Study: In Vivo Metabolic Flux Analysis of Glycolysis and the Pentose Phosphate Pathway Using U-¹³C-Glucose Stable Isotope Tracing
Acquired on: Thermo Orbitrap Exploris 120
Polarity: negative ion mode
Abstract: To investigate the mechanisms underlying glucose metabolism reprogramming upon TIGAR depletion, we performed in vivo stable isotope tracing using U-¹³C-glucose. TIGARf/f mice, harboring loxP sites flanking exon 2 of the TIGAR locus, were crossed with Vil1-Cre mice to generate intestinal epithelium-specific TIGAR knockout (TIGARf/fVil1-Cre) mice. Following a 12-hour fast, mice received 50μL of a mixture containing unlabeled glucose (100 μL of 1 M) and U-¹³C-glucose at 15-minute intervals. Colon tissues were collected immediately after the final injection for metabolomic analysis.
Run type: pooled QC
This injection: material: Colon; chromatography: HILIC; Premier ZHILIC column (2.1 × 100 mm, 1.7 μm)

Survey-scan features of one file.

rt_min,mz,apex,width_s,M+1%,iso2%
6.88,103.0400,3.7e4,7,-,-
6.88,129.0193,3.6e4,2,-,-
6.88,122.0345,2.6e4,7,-,-
6.89,118.0159,1.1e5,23,-,-
6.89,79.9573,6.4e4,3,-,-
6.90,74.0247,9.8e4,19,-,-
6.91,98.9490,2.0e5,6,-,-
6.91,119.0170,7.5e4,4,-,-
6.91,136.0264,6.5e4,20,-,-
6.91,108.0316,4.5e4,14,-,-
6.91,79.0176,3.8e4,19,-,-
6.91,76.9700,3.0e4,26,-,-
6.91,80.0016,1.5e5,8,-,-
6.91,126.9052,9.2e4,4,-,-
6.91,82.9541,7.6e4,5,-,-
6.91,144.0315,7.5e4,39,-,-
6.91,131.0825,5.5e4,3,-,-
6.91,92.0128,4.9e4,4,-,-
6.91,134.0108,4.6e4,7,6,-
6.91,87.0034,4.3e4,2,-,-
6.91,129.0193,4.1e4,2,-,-
6.91,87.0087,3.9e4,4,-,-
6.91,92.0254,3.4e4,6,-,-
6.92,145.0267,1.0e5,2,-,-
6.92,71.0138,7.1e4,3,-,-
6.92,112.9992,4.7e4,2,-,-
6.92,90.0097,3.0e4,25,-,-
6.93,121.0156,1.3e5,12,-,-
6.93,99.9258,1.1e5,8,-,-
6.93,84.9906,1.1e5,4,-,-
6.93,116.9230,4.3e4,16,-,-
6.94,71.0138,7.4e4,7,-,-
6.94,123.0186,4.1e4,34,-,-
6.94,87.0087,4.0e4,4,-,-
6.94,103.0400,3.5e4,3,-,-
6.94,122.0345,2.7e4,3,-,-
6.95,73.0295,1.7e5,3,-,-
6.95,109.0156,7.3e4,3,-,-
6.95,116.0717,6.4e4,7,-,-
6.95,98.0248,5.0e4,2,-,-
